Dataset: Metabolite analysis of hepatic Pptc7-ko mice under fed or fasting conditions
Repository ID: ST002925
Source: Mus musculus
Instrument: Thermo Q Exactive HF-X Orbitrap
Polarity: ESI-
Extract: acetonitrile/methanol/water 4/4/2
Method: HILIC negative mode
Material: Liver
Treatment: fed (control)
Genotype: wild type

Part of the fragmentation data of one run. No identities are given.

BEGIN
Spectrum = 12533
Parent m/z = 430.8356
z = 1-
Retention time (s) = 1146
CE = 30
MZ=412.825|INT=100
END

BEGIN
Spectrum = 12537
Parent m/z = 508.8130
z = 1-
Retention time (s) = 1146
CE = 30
MZ=412.825|INT=5
MZ=472.792|INT=1
MZ=490.803|INT=40
MZ=508.813|INT=100
END

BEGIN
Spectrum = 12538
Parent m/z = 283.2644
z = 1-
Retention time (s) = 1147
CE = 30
MZ=201.025|INT=2
MZ=283.264|INT=100
END

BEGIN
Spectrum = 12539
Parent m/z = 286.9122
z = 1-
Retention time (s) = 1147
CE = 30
MZ=232.925|INT=100
MZ=233.151|INT=1
END

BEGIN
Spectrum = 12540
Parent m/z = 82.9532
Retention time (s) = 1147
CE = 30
MZ=66.958|INT=3
MZ=82.953|INT=100
END

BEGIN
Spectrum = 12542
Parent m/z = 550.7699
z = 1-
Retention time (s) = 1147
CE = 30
MZ=56.082|INT=1
MZ=59.888|INT=1
MZ=96.946|INT=1
MZ=227.980|INT=3
MZ=274.881|INT=12
MZ=359.786|INT=1
MZ=391.890|INT=1
MZ=477.237|INT=2
MZ=532.759|INT=56
MZ=550.770|INT=100
END

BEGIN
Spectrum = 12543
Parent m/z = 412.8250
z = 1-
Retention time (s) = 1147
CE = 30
MZ=82.953|INT=2
MZ=370.869|INT=1
MZ=412.825|INT=100
END

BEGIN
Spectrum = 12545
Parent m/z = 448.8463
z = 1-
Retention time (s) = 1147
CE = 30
MZ=370.869|INT=1
MZ=412.825|INT=100
END

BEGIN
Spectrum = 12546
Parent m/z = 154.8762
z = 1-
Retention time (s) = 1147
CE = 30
MZ=58.983|INT=2
MZ=59.013|INT=100
MZ=59.041|INT=1
MZ=136.936|INT=3
END

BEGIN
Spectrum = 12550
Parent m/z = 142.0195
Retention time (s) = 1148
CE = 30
MZ=59.013|INT=100
MZ=60.016|INT=94
MZ=85.968|INT=34
END

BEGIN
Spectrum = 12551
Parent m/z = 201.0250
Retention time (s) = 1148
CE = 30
MZ=59.013|INT=100
MZ=157.035|INT=10
MZ=159.014|INT=3
MZ=201.025|INT=28
END

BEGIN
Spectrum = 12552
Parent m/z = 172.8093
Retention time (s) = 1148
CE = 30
MZ=76.969|INT=1
MZ=136.936|INT=1
MZ=154.947|INT=100
END

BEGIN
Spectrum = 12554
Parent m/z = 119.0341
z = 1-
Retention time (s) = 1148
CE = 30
MZ=53.792|INT=74
MZ=54.650|INT=69
MZ=59.495|INT=79
MZ=70.301|INT=90
MZ=78.854|INT=69
MZ=89.201|INT=83
MZ=89.678|INT=75
MZ=90.946|INT=74
MZ=94.730|INT=100
MZ=100.354|INT=69
MZ=114.337|INT=70
MZ=116.837|INT=71
END

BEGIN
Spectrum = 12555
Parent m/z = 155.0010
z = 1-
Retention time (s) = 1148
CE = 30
MZ=58.983|INT=2
MZ=59.013|INT=100
MZ=136.936|INT=2
END

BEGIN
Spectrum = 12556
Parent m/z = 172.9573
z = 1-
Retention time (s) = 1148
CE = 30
MZ=76.969|INT=1
MZ=136.936|INT=1
MZ=154.947|INT=100
MZ=172.957|INT=13
END

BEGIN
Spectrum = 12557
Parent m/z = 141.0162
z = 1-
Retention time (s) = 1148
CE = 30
MZ=51.138|INT=19
MZ=54.254|INT=18
MZ=59.013|INT=100
MZ=62.642|INT=21
MZ=73.407|INT=22
MZ=73.915|INT=16
MZ=75.225|INT=20
MZ=77.508|INT=19
MZ=80.660|INT=18
MZ=95.789|INT=18
MZ=102.443|INT=20
MZ=107.277|INT=19
MZ=135.227|INT=22
END

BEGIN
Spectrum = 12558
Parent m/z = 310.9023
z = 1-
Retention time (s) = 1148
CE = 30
MZ=232.925|INT=3
MZ=274.881|INT=100
MZ=292.892|INT=57
END

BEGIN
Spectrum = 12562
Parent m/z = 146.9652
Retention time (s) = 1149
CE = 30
MZ=57.179|INT=9
MZ=57.450|INT=9
MZ=59.486|INT=8
MZ=59.757|INT=9
MZ=61.987|INT=100
MZ=62.261|INT=9
MZ=69.037|INT=9
MZ=97.887|INT=9
END

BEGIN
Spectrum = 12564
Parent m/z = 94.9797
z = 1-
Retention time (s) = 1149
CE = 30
MZ=76.969|INT=100
MZ=94.980|INT=26
END

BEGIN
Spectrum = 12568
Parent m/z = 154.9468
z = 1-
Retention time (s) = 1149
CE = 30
MZ=59.013|INT=100
MZ=136.936|INT=3
MZ=154.947|INT=23
END

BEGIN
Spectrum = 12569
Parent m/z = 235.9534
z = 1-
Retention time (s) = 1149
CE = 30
MZ=59.013|INT=2
MZ=61.987|INT=100
MZ=217.910|INT=4
END

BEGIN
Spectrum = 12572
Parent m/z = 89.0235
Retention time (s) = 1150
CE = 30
MZ=55.003|INT=1
MZ=55.985|INT=1
MZ=60.992|INT=3
MZ=71.013|INT=2
MZ=87.008|INT=2
MZ=89.023|INT=100
END

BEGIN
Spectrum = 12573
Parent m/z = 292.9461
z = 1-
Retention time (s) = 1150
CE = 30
MZ=232.925|INT=19
MZ=274.881|INT=100
END

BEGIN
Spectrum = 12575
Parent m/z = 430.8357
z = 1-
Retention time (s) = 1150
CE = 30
MZ=412.825|INT=100
END

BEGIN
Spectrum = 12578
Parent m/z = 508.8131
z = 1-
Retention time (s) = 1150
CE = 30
MZ=412.825|INT=6
MZ=472.793|INT=1
MZ=490.802|INT=39
MZ=508.813|INT=100
END

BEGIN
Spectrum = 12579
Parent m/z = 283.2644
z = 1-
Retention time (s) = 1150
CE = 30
MZ=59.013|INT=1
MZ=201.026|INT=1
MZ=283.265|INT=100
END

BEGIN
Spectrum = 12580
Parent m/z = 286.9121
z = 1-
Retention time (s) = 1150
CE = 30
MZ=232.925|INT=100
END

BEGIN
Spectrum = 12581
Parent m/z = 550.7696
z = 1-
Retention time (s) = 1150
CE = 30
MZ=50.904|INT=1
MZ=51.049|INT=1
MZ=143.008|INT=1
MZ=183.125|INT=1
MZ=256.889|INT=1
MZ=274.882|INT=8
MZ=345.189|INT=1
MZ=410.837|INT=1
MZ=415.823|INT=1
MZ=418.824|INT=1
MZ=463.544|INT=1
MZ=490.804|INT=2
MZ=508.813|INT=3
MZ=532.759|INT=55
MZ=550.770|INT=100
END

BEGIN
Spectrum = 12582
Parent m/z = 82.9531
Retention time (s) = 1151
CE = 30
MZ=66.958|INT=4
MZ=82.953|INT=100
END

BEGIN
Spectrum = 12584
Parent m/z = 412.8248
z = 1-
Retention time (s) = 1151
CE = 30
MZ=82.953|INT=2
MZ=370.868|INT=1
MZ=412.825|INT=100
END
